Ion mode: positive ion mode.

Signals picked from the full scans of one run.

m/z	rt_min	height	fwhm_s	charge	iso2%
515.192	5.01	2.5e1	3	-	-
209.160	5.01	1.2e1	3	-	-
393.092	5.01	8.1e0	3	-	-
189.093	5.02	4.5e1	4	-	-
569.825	5.02	4.4e1	3	-	-
693.147	5.02	1.5e1	5	-	-
331.085	5.03	4.6e1	5	-	-
701.180	5.03	4.6e1	2	-	-
702.174	5.03	1.7e1	5	-	-
695.117	5.03	8.2e0	4	-	-
624.281	5.04	3.6e1	3	-	-
561.168	5.04	2.4e1	4	-	-
130.969	5.05	4.4e1	13	-	-
493.140	5.05	3.8e1	5	-	-
237.118	5.05	3.8e1	3	-	-
540.252	5.05	2.8e1	4	-	-
311.132	5.05	1.0e1	4	-	-
589.199	5.06	4.7e1	3	-	-
341.138	5.06	2.5e1	2	-	-
787.217	5.07	1.3e1	3	-	-
112.961	5.07	1.2e1	3	-	-
559.163	5.08	2.8e1	3	-	-
158.003	5.08	1.5e1	4	-	-
128.955	5.09	4.1e1	36	-	-
112.019	5.09	1.6e1	17	-	-
111.984	5.10	1.2e1	4	-	-
169.981	5.10	9.1e0	5	-	-
307.107	5.11	5.0e1	4	-	-
442.237	5.11	4.6e1	3	-	-
163.064	5.11	3.4e1	3	-	-
401.165	5.11	2.6e1	4	-	-
127.040	5.11	2.4e1	4	-	-
289.092	5.11	1.9e1	4	-	-
481.112	5.11	7.1e0	4	-	-
177.059	5.12	2.5e1	4	-	-
100.507	5.12	8.1e0	8	-	-
838.406	5.12	2.1e1	5	3	-
757.175	5.13	9.2e0	5	-	-
803.239	5.14	4.3e1	4	-	-
141.963	5.15	3.3e1	13	-	-
594.266	5.17	5.3e1	5	-	-
112.963	5.17	1.5e1	5	-	-
115.969	5.18	1.3e1	4	-	-
159.965	5.18	7.4e0	4	-	-
601.178	5.18	3.1e1	3	-	-
112.955	5.18	8.1e0	6	-	-
111.982	5.19	1.3e1	10	-	-
186.960	5.20	3.0e1	4	-	-
619.234	5.20	1.3e1	3	-	-
209.156	5.21	4.4e1	3	-	-
105.035	5.22	3.2e1	3	-	-
463.137	5.22	2.6e1	3	-	-
191.150	5.22	2.5e1	5	-	-
158.001	5.22	1.4e1	5	-	-
401.167	5.23	4.6e1	6	-	-
801.241	5.23	3.6e1	4	-	-
550.249	5.23	2.8e1	6	1	-
110.019	5.23	1.0e1	6	-	-
566.154	5.23	9.1e0	7	-	-
538.252	5.27	1.9e1	4	-	-
831.211	5.27	1.2e1	4	-	-
1970.520	5.28	2.2e1	3	-	-
332.085	5.28	1.7e1	6	-	-
1017.257	5.28	2.4e1	5	-	-
496.339	5.28	2.3e1	4	-	-
731.262	5.28	1.7e1	4	-	-
757.193	5.29	4.0e1	3	1	-
1477.379	5.29	2.9e1	2	-	-
1242.411	5.29	2.6e1	3	-	-
732.259	5.29	1.3e1	3	-	-
830.190	5.30	3.5e1	4	-	-
1036.198	5.30	1.2e1	3	-	-
592.052	5.31	4.4e1	5	-	-
999.253	5.31	4.4e1	3	1	-
713.241	5.32	1.6e1	4	-	-
536.278	5.32	1.1e1	3	-	-
799.167	5.33	1.6e1	5	-	-
747.238	5.33	1.1e1	5	-	-
948.148	5.33	1.0e1	3	-	-
177.067	5.33	9.4e0	3	-	-
1044.209	5.33	9.1e0	4	-	-
845.232	5.34	4.6e1	4	-	-
133.104	5.35	4.9e1	4	-	-
393.190	5.35	4.1e1	3	-	-
137.100	5.35	2.1e1	3	-	-
772.203	5.36	1.3e1	5	-	-
110.018	5.37	1.6e1	5	-	-
837.274	5.38	2.1e1	3	-	-
677.210	5.38	7.1e0	5	-	-
141.958	5.39	2.8e1	6	-	-
112.017	5.39	1.8e1	16	-	-
185.120	5.39	1.4e1	2	-	-
130.970	5.39	4.4e1	12	-	-
836.275	5.39	2.4e1	3	-	-
128.954	5.40	4.5e1	14	-	-
111.983	5.40	1.5e1	4	-	-
209.079	5.41	9.1e0	6	-	-
186.959	5.42	2.9e1	4	-	-
100.513	5.42	1.1e1	4	-	-
115.966	5.43	1.5e1	5	-	-
149.031	5.43	1.0e1	3	-	-
113.967	5.45	5.2e1	10	-	-
771.233	5.45	3.4e1	2	-	-
741.212	5.45	2.1e1	3	-	-
422.102	5.46	1.5e1	4	-	-
451.150	5.46	1.0e1	6	-	-
686.178	5.46	7.1e0	4	-	-
509.152	5.49	2.6e1	3	-	-
479.123	5.50	2.4e1	2	-	-
110.021	5.50	1.6e1	10	-	-
771.233	5.52	3.9e1	4	-	-
736.222	5.52	2.9e1	4	-	-
641.191	5.52	2.2e1	3	-	-
1425.421	5.52	1.8e1	3	-	-
285.173	5.53	1.3e1	3	-	-
565.163	5.53	1.1e1	5	-	-
177.054	5.54	2.2e1	5	-	-
158.006	5.54	1.7e1	9	-	-
742.250	5.55	1.7e1	3	-	-
317.253	5.56	2.9e1	4	-	-
112.021	5.56	1.8e1	3	-	-
595.295	5.57	4.2e1	4	-	-
141.962	5.57	3.6e1	9	-	-
186.963	5.58	4.0e1	7	-	-
169.982	5.59	1.4e1	4	-	-
113.967	5.61	5.0e1	10	-	-
130.971	5.61	5.1e1	14	-	-
565.172	5.61	1.4e1	4	-	-
110.018	5.62	1.8e1	7	-	-
130.013	5.62	7.1e0	5	-	-
721.234	5.63	2.6e1	3	-	-
249.117	5.63	2.5e1	5	-	-
468.245	5.64	2.1e1	5	-	-
551.133	5.65	1.6e1	4	-	-
100.508	5.65	1.0e1	12	-	-
521.149	5.65	6.1e0	4	-	-
743.238	5.66	1.8e1	6	-	-
851.278	5.68	7.9e0	4	-	-
130.968	5.69	4.9e1	4	-	-
115.969	5.69	1.6e1	8	-	-
741.212	5.70	3.4e1	4	-	-
113.969	5.72	4.2e1	3	-	-
111.984	5.72	1.6e1	10	-	-
182.983	5.72	1.1e1	7	-	-
141.966	5.73	3.6e1	4	-	-
458.738	5.73	1.2e1	4	-	-
154.993	5.74	1.0e1	4	-	-
1049.727	5.75	2.0e1	3	-	-
330.080	5.76	4.2e1	3	-	-
110.018	5.76	1.4e1	12	-	-
494.147	5.78	1.2e1	3	-	-
111.985	5.79	1.9e1	5	-	-
158.005	5.80	1.4e1	4	-	-
759.226	5.81	2.9e1	4	-	-
141.961	5.83	4.6e1	15	-	-
983.428	5.85	1.6e1	5	-	-
1548.340	5.86	3.3e1	5	-	-
121.031	5.87	3.8e1	5	-	-
776.206	5.87	2.7e1	5	-	-
343.225	5.88	1.7e1	3	-	-
1294.286	5.88	1.2e1	7	-	-
1124.864	5.89	1.7e1	4	-	-
100.510	5.90	1.6e1	7	-	-
690.211	5.92	2.7e1	4	-	-
112.963	5.92	1.6e1	7	-	-
115.971	5.92	1.0e1	4	-	-
186.960	5.93	3.5e1	7	-	-
717.220	5.93	2.0e1	5	-	-
1055.256	5.93	9.1e0	3	-	-
411.049	5.96	1.4e1	3	-	-
805.222	5.96	1.2e1	4	-	-
741.207	5.99	3.1e1	5	-	-
158.007	5.99	1.3e1	4	-	-
100.512	6.00	1.4e1	5	-	-
112.019	6.00	2.2e1	7	-	-
186.957	6.01	3.8e1	4	-	-
110.018	6.01	2.3e1	10	-	-
111.984	6.02	2.3e1	5	-	-
182.982	6.03	1.7e1	9	-	-
558.190	6.04	9.1e0	5	-	-
130.010	6.04	7.1e0	4	-	-
776.221	6.05	3.8e1	4	-	-
353.095	6.05	2.7e1	3	-	-
130.971	6.06	5.0e1	6	-	-
660.221	6.06	2.6e1	5	-	-
761.206	6.07	2.6e1	4	-	-
112.964	6.10	1.3e1	3	-	-
207.067	6.11	1.9e1	3	-	-
1052.277	6.11	1.0e1	3	-	-
331.089	6.11	3.7e1	3	-	-
405.034	6.11	1.6e1	3	-	-
493.134	6.12	1.4e1	5	-	-
691.212	6.14	2.7e1	5	-	-
331.082	6.14	2.6e1	3	-	-
115.966	6.16	1.5e1	3	-	-
779.236	6.16	1.0e1	5	-	-
110.018	6.16	2.8e1	2	-	-
158.007	6.16	1.5e1	5	-	-
100.511	6.16	1.4e1	9	-	-
171.997	6.17	1.2e1	7	-	-
102.091	6.18	8.3e0	5	-	-
139.991	6.19	9.2e0	4	-	-
141.959	6.20	3.8e1	5	-	-
128.955	6.21	5.0e1	44	-	-
556.181	6.21	7.1e0	3	-	-
659.191	6.22	2.1e1	5	-	-
177.061	6.22	1.7e1	5	-	-
801.211	6.23	2.1e1	5	-	-
817.197	6.23	1.3e1	4	-	-
115.968	6.24	1.7e1	4	-	-
186.962	6.25	4.3e1	9	-	-
599.189	6.26	1.2e1	2	-	-
509.148	6.27	3.3e1	6	-	-
331.101	6.27	2.7e1	5	-	-
100.509	6.27	1.5e1	8	-	-
154.994	6.27	1.4e1	10	-	-
158.002	6.27	1.5e1	3	-	-
110.022	6.28	2.0e1	9	-	-
691.205	6.28	1.1e1	6	-	-
111.981	6.29	1.6e1	4	-	-
161.136	6.30	4.3e1	5	-	-
197.158	6.30	4.2e1	4	-	-
112.017	6.30	2.9e1	16	-	-
215.166	6.30	2.1e1	4	-	-
415.177	6.30	1.8e1	5	-	-
301.255	6.31	4.3e1	5	-	-
481.319	6.32	4.0e1	5	-	-
141.963	6.33	4.0e1	10	-	-
442.269	6.34	2.2e1	5	-	-
186.959	6.35	4.5e1	4	-	-
824.304	6.38	4.1e1	4	-	-
177.058	6.38	3.7e1	4	-	-
1574.495	6.38	3.4e1	4	-	-
806.197	6.38	3.7e1	4	2	-
455.067	6.38	7.0e0	6	-	-
760.227	6.39	2.7e1	6	-	-
833.166	6.39	2.6e1	5	-	-
811.290	6.39	2.4e1	5	-	-
659.122	6.39	2.0e1	5	-	-
299.242	6.39	1.0e1	4	-	-
100.506	6.39	9.1e0	3	-	-
281.227	6.40	2.5e1	4	-	-
418.084	6.41	2.5e1	4	-	-
100.512	6.45	1.4e1	5	-	-
186.963	6.46	3.9e1	8	-	-
420.099	6.46	2.3e1	3	-	-
145.931	6.46	1.1e1	4	-	-
115.972	6.47	1.6e1	5	-	-
130.011	6.47	1.0e1	9	-	-
139.994	6.49	1.4e1	4	-	-
154.994	6.50	1.5e1	4	-	-
184.980	6.51	8.3e0	4	-	-
893.821	6.52	1.0e1	5	-	-
1464.062	6.52	6.1e0	3	-	-
177.049	6.53	7.1e0	5	-	-
115.967	6.54	2.0e1	3	-	-
100.509	6.55	1.3e1	5	-	-
114.972	6.55	1.2e1	8	-	-
141.961	6.55	4.9e1	23	-	-
159.970	6.56	1.3e1	8	-	-
186.960	6.57	3.8e1	4	-	-
111.518	6.57	8.1e0	8	-	-
182.989	6.58	1.4e1	6	-	-
800.297	6.59	2.5e1	4	-	-
729.385	6.59	1.9e1	3	-	-
301.260	6.59	1.6e1	3	-	-
549.313	6.60	5.1e1	6	-	-
186.963	6.60	5.0e1	10	-	-
315.235	6.60	3.6e1	6	-	-
764.412	6.60	1.4e1	5	-	-
241.891	6.60	1.1e1	3	-	-
100.513	6.60	1.0e1	4	-	-
169.988	6.61	1.9e1	5	-	-
145.932	6.61	1.2e1	5	-	-
102.015	6.62	7.1e0	19	-	-
117.937	6.63	9.1e0	12	-	-
112.020	6.64	2.6e1	5	-	-
115.966	6.64	1.4e1	5	-	-
177.063	6.64	9.0e0	5	-	-
184.983	6.64	8.4e0	4	-	-
172.002	6.65	1.1e1	4	-	-
675.257	6.65	8.1e0	4	-	-
141.000	6.65	8.1e0	4	-	-
186.959	6.66	3.9e1	4	-	-
154.999	6.66	2.1e1	11	-	-
100.509	6.68	1.9e1	9	-	-
102.090	6.70	6.1e0	5	-	-
159.118	6.71	1.0e1	3	-	-
557.176	6.72	2.7e1	6	-	-
843.232	6.72	1.0e1	3	-	-
130.011	6.72	1.0e1	10	-	-
111.524	6.75	9.8e0	3	-	-
112.961	6.78	1.2e1	6	-	-
143.965	6.78	7.5e0	3	-	-
149.960	6.79	1.0e1	3	-	-
114.977	6.79	9.1e0	6	-	-
675.201	6.79	9.1e0	7	-	-
241.882	6.80	1.0e1	5	-	-
111.984	6.82	2.1e1	15	-	-
159.963	6.82	1.1e1	4	-	-
115.966	6.84	1.7e1	20	-	-
878.242	6.85	6.1e0	7	-	-
158.005	6.86	1.8e1	8	-	-
110.021	6.87	2.7e1	27	-	-
241.895	6.87	1.6e1	5	-	-
102.026	6.87	9.1e0	5	-	-
110.017	6.91	2.9e1	5	-	-
128.953	6.93	4.8e1	5	-	-
141.962	6.93	4.8e1	20	-	-
100.512	6.93	1.7e1	4	-	-
111.518	6.93	1.3e1	12	-	-
169.978	6.94	1.8e1	7	-	-
114.965	6.94	1.0e1	3	-	-
139.991	6.95	1.6e1	3	-	-
285.168	6.95	1.1e1	4	-	-
112.019	6.96	3.2e1	10	-	-
557.168	6.97	4.8e1	5	-	-
186.959	6.97	3.2e1	4	-	-
616.296	6.98	1.2e1	6	-	-
130.010	6.98	1.2e1	7	-	-
111.987	6.99	1.9e1	8	-	-
114.977	6.99	8.1e0	8	-	-
497.146	7.00	4.8e1	5	-	-
186.963	7.00	4.1e1	11	-	-
113.016	7.00	8.1e0	4	-	-
558.170	7.01	1.3e1	5	-	-
601.317	7.02	1.3e1	4	-	-
156.969	7.03	1.1e1	7	-	-
715.107	7.04	1.5e1	5	-	-
821.260	7.04	1.1e1	4	-	-
184.984	7.05	1.5e1	8	-	-
111.983	7.06	2.0e1	4	-	-
330.080	7.07	2.0e1	7	-	-
182.990	7.08	9.1e0	6	-	-
529.155	7.09	2.7e1	5	-	-
646.324	7.09	9.7e0	5	-	-
712.216	7.10	4.0e1	5	-	-
130.012	7.10	7.1e0	6	-	-
301.082	7.11	1.8e1	5	-	-
695.389	7.11	1.5e1	6	-	-
475.347	7.11	1.4e1	3	-	-
257.193	7.12	5.1e1	7	-	-
235.177	7.12	3.8e1	6	-	-
908.294	7.12	1.6e1	4	-	-
367.189	7.13	4.4e1	7	-	-
603.438	7.13	2.8e1	4	-	-
167.147	7.13	1.5e1	5	-	-
1463.945	7.13	7.8e0	5	-	-
679.446	7.14	4.1e1	6	-	-
374.300	7.14	3.7e1	4	-	-
487.351	7.14	2.3e1	4	-	-
692.357	7.14	2.2e1	4	-	-
594.281	7.14	1.7e1	4	-	-
258.203	7.14	1.1e1	5	-	-
681.421	7.15	4.2e1	3	-	-
159.118	7.15	4.0e1	6	-	-
177.131	7.15	3.8e1	6	-	-
311.227	7.15	3.2e1	5	-	-
267.071	7.15	2.9e1	5	-	-
682.433	7.15	2.9e1	4	-	-
133.103	7.15	2.6e1	5	-	-
135.123	7.15	2.1e1	4	-	-
558.172	7.15	1.5e1	3	-	-
107.090	7.15	1.1e1	5	-	-
141.964	7.15	3.9e1	4	-	-
709.379	7.15	2.5e1	4	-	-
391.163	7.15	1.3e1	4	-	-
194.582	7.15	8.1e0	7	-	-
693.384	7.16	1.2e1	4	-	-
557.174	7.17	4.6e1	6	-	-
297.225	7.17	2.9e1	5	-	-
675.240	7.17	2.0e1	5	-	-
497.159	7.18	3.6e1	7	-	-
308.093	7.18	1.3e1	6	-	-
498.143	7.19	1.0e1	5	-	-
315.233	7.20	2.5e1	3	-	-
661.297	7.20	3.3e1	5	-	-
158.007	7.24	1.2e1	4	-	-
111.522	7.25	1.1e1	10	-	-
211.130	7.26	1.2e1	3	-	-
130.015	7.26	9.1e0	4	-	-
297.228	7.26	2.0e1	3	-	-
112.018	7.29	3.4e1	7	-	-
169.979	7.29	1.4e1	10	-	-
117.932	7.29	1.1e1	3	-	-
126.967	7.29	8.1e0	6	-	-
529.165	7.30	1.4e1	6	-	-
117.963	7.30	1.0e1	5	-	-
102.017	7.30	6.1e0	6	-	-
158.006	7.31	1.9e1	3	-	-
111.984	7.32	1.8e1	4	-	-
130.007	7.33	1.2e1	4	-	-
143.960	7.35	1.0e1	5	-	-
171.996	7.37	1.7e1	5	-	-
126.963	7.39	9.1e0	5	-	-
117.940	7.39	7.8e0	3	-	-
186.961	7.40	5.1e1	3	-	-
141.964	7.40	5.0e1	15	-	-
102.093	7.41	1.1e1	5	-	-
127.038	7.41	8.1e0	6	-	-
